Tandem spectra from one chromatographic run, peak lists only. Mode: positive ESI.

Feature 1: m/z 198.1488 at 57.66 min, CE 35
Strong (15-100%):
125.933 127.963 180.152
Weak (0-15%):
88.030 110.908 112.098 113.955 152.024 170.130

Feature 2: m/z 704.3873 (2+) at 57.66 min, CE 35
Strong (15-100%):
489.377 560.342 848.581 919.662 1163.779
Weak (0-15%):
245.117 659.320 664.604 675.134 676.963 690.122 690.925 749.653 778.406 785.243 790.917 794.491 812.330 816.665 820.042 916.468 936.150

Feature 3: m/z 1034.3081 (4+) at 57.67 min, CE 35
Strong (15-100%):
1950.601 1956.447 1977.046 1989.360
Weak (0-15%):
934.621 1015.615 1016.674 1830.813 1943.573 1944.490 1959.682 1963.126 1964.124 1970.840 1974.627 1976.381 1979.674 1985.041 1987.309 1993.315 1997.104 1997.745

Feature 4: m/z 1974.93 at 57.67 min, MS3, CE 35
Strong (15-100%):
1898.412 1930.160 1932.391 1936.341 1938.461 1944.028 1955.072 1959.422 1966.297 1968.785
Weak (0-15%):
1897.364 1907.493 1918.520 1923.886 1944.948 1948.122 1949.046 1951.929 1953.442 1963.133 1970.616 1972.404

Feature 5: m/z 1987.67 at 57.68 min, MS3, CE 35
Strong (15-100%):
1849.903 1895.046 1900.565 1924.090 1929.584 1932.999 1936.276 1948.897 1952.451 1956.936 1972.254 1977.963 1980.055 1984.953
Weak (0-15%):
1855.615 1867.581 1931.306 1956.276 1968.217 1977.266 1981.924 1985.607

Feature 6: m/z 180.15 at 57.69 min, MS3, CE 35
Strong (15-100%):
92.971 94.969 106.991 108.014 108.971 110.028 124.042 134.969 145.068 152.098 162.075 163.073
Weak (0-15%):
86.807 88.109 90.912 97.997 122.129 123.092 136.006 137.342 138.080 165.286

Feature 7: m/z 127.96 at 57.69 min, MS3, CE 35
Strong (15-100%):
82.995 109.972 110.925
Weak (0-15%):
55.990

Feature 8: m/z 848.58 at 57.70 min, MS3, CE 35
Strong (15-100%):
749.574 820.649
Weak (0-15%):
663.555 733.672

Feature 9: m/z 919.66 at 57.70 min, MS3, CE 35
Strong (15-100%):
848.714 891.650
Weak (0-15%):
455.363 574.754 585.383 657.136 732.267 749.312 766.733 820.586 831.035 832.643 847.573 902.791

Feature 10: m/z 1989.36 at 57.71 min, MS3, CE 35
Strong (15-100%):
1923.798 1967.932 1978.339 1980.493 1987.132
Weak (0-15%):
1790.982 1865.589 1908.623 1921.423 1926.829 1931.430 1935.152 1936.012 1940.979 1945.619 1949.354 1951.888 1953.202 1958.427 1962.478 1972.374 1982.940

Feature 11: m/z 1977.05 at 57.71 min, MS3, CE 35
Strong (15-100%):
1925.438 1939.151 1941.729 1942.694 1943.882 1951.437 1954.138 1960.393 1961.413 1962.456 1965.943 1971.641 1972.461
Weak (0-15%):
1836.120 1917.084 1921.183 1944.791 1947.264 1948.993 1950.466 1967.014 1974.281

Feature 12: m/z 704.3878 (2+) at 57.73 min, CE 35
Strong (15-100%):
489.299 560.411 848.545 919.634 1163.680
Weak (0-15%):
245.187 627.226 659.370 674.377 682.035 691.112 749.542 764.310 778.624 790.311 800.874 806.626 828.321 916.461

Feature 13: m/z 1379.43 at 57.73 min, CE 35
Strong (15-100%):
717.341 796.547 806.424 1040.862 1044.313 1133.410 1357.619

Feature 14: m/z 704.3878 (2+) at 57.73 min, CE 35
Strong (15-100%):
489.281 560.310 848.516 849.627 919.589 920.725 1163.698
Weak (0-15%):
245.145 490.120 561.230 631.296 659.335 679.415 749.643 750.548 802.797 865.148 899.793 953.449 1164.779

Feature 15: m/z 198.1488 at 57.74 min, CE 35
Strong (15-100%):
126.075 127.985 180.066
Weak (0-15%):
87.930 111.001 114.024 152.192 170.121

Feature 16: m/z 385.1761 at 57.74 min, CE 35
Strong (15-100%):
120.018 165.963 192.073 219.934
Weak (0-15%):
367.003

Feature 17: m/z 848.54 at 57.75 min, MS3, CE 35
Strong (15-100%):
749.612 820.575
Weak (0-15%):
455.600 585.410 602.376

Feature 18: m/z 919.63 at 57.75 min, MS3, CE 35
Strong (15-100%):
848.697 891.765
Weak (0-15%):
455.440 579.316 585.452 721.276 732.484 749.450 820.616 832.663 847.866 891.081

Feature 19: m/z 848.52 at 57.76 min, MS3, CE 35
Strong (15-100%):
820.554
Weak (0-15%):
585.745 721.398 749.612

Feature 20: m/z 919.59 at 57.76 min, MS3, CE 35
Strong (15-100%):
848.725 891.640
Weak (0-15%):
455.477 585.238 732.148 820.572 832.716 847.802 875.506 901.667

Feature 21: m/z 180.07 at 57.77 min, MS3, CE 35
Strong (15-100%):
92.991 108.057 108.964 110.016 122.059 123.972 151.996 162.093
Weak (0-15%):
87.939 91.030 93.702 106.761 111.087 111.970 119.045 120.800 123.107 134.948 137.955 145.217 149.145 162.925

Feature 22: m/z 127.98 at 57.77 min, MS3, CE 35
Strong (15-100%):
69.894 94.704 96.159 99.455 109.926
Weak (0-15%):
83.023 111.110

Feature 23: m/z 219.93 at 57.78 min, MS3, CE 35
Strong (15-100%):
192.058

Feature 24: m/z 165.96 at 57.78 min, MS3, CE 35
Strong (15-100%):
120.027
Weak (0-15%):
148.801

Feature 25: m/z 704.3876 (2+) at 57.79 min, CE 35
Strong (15-100%):
489.304 560.378 848.555 919.654 1163.744
Weak (0-15%):
245.183 392.271 455.130 631.022 659.527 660.838 668.688 679.567 684.684 733.247 749.405 775.067 786.219 795.325 917.171 923.582

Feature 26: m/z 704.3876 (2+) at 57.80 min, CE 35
Strong (15-100%):
489.233 560.321 848.575 849.629 919.639 920.673 1163.759 1164.720
Weak (0-15%):
245.076 490.289 561.390 659.391 679.254 686.750 687.565 749.428 775.883 811.696 827.055

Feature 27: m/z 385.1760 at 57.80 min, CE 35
Strong (15-100%):
165.981 192.070 219.930
Weak (0-15%):
120.044 367.140

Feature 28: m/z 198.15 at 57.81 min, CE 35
Strong (15-100%):
126.015 128.091 180.094
Weak (0-15%):
88.024 100.007 111.023 114.086 152.157 170.119

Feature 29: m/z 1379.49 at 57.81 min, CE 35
Strong (15-100%):
891.764 1019.556 1036.498 1071.715 1151.003 1155.956 1176.462 1179.516 1360.813
Weak (0-15%):
769.799 1095.957 1130.767 1156.694

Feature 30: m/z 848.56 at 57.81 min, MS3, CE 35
Strong (15-100%):
749.418 820.693

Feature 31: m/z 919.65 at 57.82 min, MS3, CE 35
Strong (15-100%):
891.736
Weak (0-15%):
356.838 359.610 585.374 619.997 732.179 766.473 814.873 819.739 847.758 848.598 875.532

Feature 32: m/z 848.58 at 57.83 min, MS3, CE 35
Strong (15-100%):
749.504 820.618
Weak (0-15%):
585.411

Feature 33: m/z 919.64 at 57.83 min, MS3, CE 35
Strong (15-100%):
848.591 891.675
Weak (0-15%):
455.630 585.264 732.406 749.560 766.538 820.617 831.853 847.671 875.601 902.536

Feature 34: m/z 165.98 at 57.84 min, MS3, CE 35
Strong (15-100%):
119.940
Weak (0-15%):
148.867

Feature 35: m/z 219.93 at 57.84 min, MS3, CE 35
Strong (15-100%):
192.065
Weak (0-15%):
148.082

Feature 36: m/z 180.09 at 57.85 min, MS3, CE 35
Strong (15-100%):
92.976 108.022 109.004 109.961 122.002 124.092 138.107 152.151 162.111 163.273
Weak (0-15%):
70.930 76.910 79.983 87.935 90.932 94.927 106.873 123.112 135.000 145.119

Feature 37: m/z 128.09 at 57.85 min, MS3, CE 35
Strong (15-100%):
54.983 82.880 100.004 110.830

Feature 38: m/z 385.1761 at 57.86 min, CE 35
Strong (15-100%):
120.040 166.023 192.012 220.007 367.010

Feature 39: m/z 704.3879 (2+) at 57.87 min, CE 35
Strong (15-100%):
489.255 560.335 848.581 919.585 1163.702
Weak (0-15%):
245.146 561.422 659.369 684.719 749.558 849.655 871.281 886.590 920.717 1164.732

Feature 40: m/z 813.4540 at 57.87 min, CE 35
Strong (15-100%):
285.007 302.204 398.171 512.244 796.376
Weak (0-15%):
327.275 416.150 511.493 528.974 566.923 608.670 609.578 628.845 665.612 684.364 713.676 729.766 767.895 783.295 795.043

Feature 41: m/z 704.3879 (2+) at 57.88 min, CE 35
Strong (15-100%):
489.335 560.414 561.336 848.558 849.565 919.662 920.622 1163.655 1164.709
Weak (0-15%):
245.208 490.352 659.396 676.626 686.838 749.459 750.276 795.526 850.695 916.871 921.688 954.607 1165.778

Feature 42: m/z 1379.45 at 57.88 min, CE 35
Strong (15-100%):
636.110 720.512 801.482 838.278 889.905 1022.560 1152.678 1249.850 1264.816 1294.370 1344.020 1361.829
Weak (0-15%):
850.924 910.450 1038.473 1102.590 1262.136 1289.722 1360.720

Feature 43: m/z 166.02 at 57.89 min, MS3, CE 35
Strong (15-100%):
119.984
Weak (0-15%):
149.095

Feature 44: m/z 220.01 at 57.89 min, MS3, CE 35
Strong (15-100%):
192.051

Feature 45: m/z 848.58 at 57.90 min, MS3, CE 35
Strong (15-100%):
749.642 820.576
Weak (0-15%):
455.235 732.589 748.443 821.585

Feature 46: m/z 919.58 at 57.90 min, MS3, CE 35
Strong (15-100%):
848.624 891.636
Weak (0-15%):
585.427 732.287 749.806 820.582 831.672 832.685 847.650 874.860 875.995 901.736

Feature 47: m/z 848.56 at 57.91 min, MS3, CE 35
Strong (15-100%):
749.597 820.671
Weak (0-15%):
484.156 585.418 721.346 732.397 748.504 804.799

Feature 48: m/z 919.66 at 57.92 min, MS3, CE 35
Strong (15-100%):
847.810 848.701 891.668 892.562
Weak (0-15%):
477.050 716.626 732.678 734.840 749.631 767.723 773.486 803.509 820.569 832.659 833.684 849.478 902.666

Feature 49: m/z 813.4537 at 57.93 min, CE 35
Strong (15-100%):
285.158 302.237 398.119 416.348 512.159 529.131 795.801 796.407
Weak (0-15%):
327.306 399.311 429.459 475.075 487.214 608.889 609.494 628.427 642.766 706.691 730.523 745.100 769.781 784.506

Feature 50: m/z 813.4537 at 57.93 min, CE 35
Strong (15-100%):
285.204 302.177 327.166 398.188 399.060 512.195 513.328 610.280 754.666 796.359 797.534
Weak (0-15%):
416.317 601.968 628.480 629.567 671.965 703.560 762.177 765.540 767.308 794.614 800.102

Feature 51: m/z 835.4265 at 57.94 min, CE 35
Strong (15-100%):
649.471
Weak (0-15%):
245.163 360.180 475.982 489.324 506.404 523.372 534.278 535.513 552.413 553.417 631.493 650.561 720.393 773.645 799.519 814.170

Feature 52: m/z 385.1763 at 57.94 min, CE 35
Strong (15-100%):
119.959 166.058 167.060 192.075 193.138 219.878 220.977 367.934
Weak (0-15%):
121.026 255.131 279.777 286.181 287.076 323.291 369.181 376.927

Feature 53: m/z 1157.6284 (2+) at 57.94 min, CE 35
Strong (15-100%):
1895.688 1928.040 1936.631 1940.915 1944.541 1950.523 1972.187 1979.760 1982.785 1989.912 1991.225 1997.469 1998.478
Weak (0-15%):
1201.921 1269.506 1845.703 1939.259 1964.704 1967.041 1975.022 1980.822 1988.081

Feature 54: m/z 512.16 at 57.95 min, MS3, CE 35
Strong (15-100%):
213.148 284.793 327.126 398.101
Weak (0-15%):
369.422

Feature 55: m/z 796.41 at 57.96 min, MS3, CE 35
Strong (15-100%):
280.145 302.234 397.607 398.532 467.252 483.738 495.377 512.328 564.227 583.277 602.862 609.451 611.458 639.143 750.517 752.597
Weak (0-15%):
308.197 380.337

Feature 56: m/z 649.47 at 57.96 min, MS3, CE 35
Strong (15-100%):
534.285 535.307 552.405
Weak (0-15%):
420.433 437.356 506.565 536.566 553.337 587.579 605.509

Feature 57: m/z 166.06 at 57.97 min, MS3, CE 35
Strong (15-100%):
120.004
Weak (0-15%):
148.996

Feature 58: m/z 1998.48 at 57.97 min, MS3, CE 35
Strong (15-100%):
1880.629 1910.632 1931.634 1932.542 1933.283 1940.926 1946.308 1949.347 1957.188 1959.640 1963.203 1969.918 1972.882 1979.635 1980.523 1981.687 1985.028 1995.027
Weak (0-15%):
1868.182 1929.548 1982.398 1989.031

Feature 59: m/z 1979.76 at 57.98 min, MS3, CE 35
Strong (15-100%):
1893.945 1907.319 1930.981 1941.468 1957.081 1966.128 1974.759 1976.140
Weak (0-15%):
1801.872 1852.748 1892.397 1898.723 1902.132 1929.531 1938.059 1939.824 1947.837 1954.887 1960.681 1968.810 1971.057 1974.040

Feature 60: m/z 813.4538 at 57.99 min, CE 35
Strong (15-100%):
302.281 398.208 416.216 511.717 512.359 609.300 796.303
Weak (0-15%):
285.135 327.288 345.320 382.231 471.706 529.183 571.717 628.438 692.558 713.636 729.219 729.854 737.202 755.794 795.250

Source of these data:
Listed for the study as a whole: food metagenome, blank sample
MS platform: LTQ-FT (Thermo Fisher Scientific)
This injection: food: Cheese (Parmesan); organism: food metagenome
Title: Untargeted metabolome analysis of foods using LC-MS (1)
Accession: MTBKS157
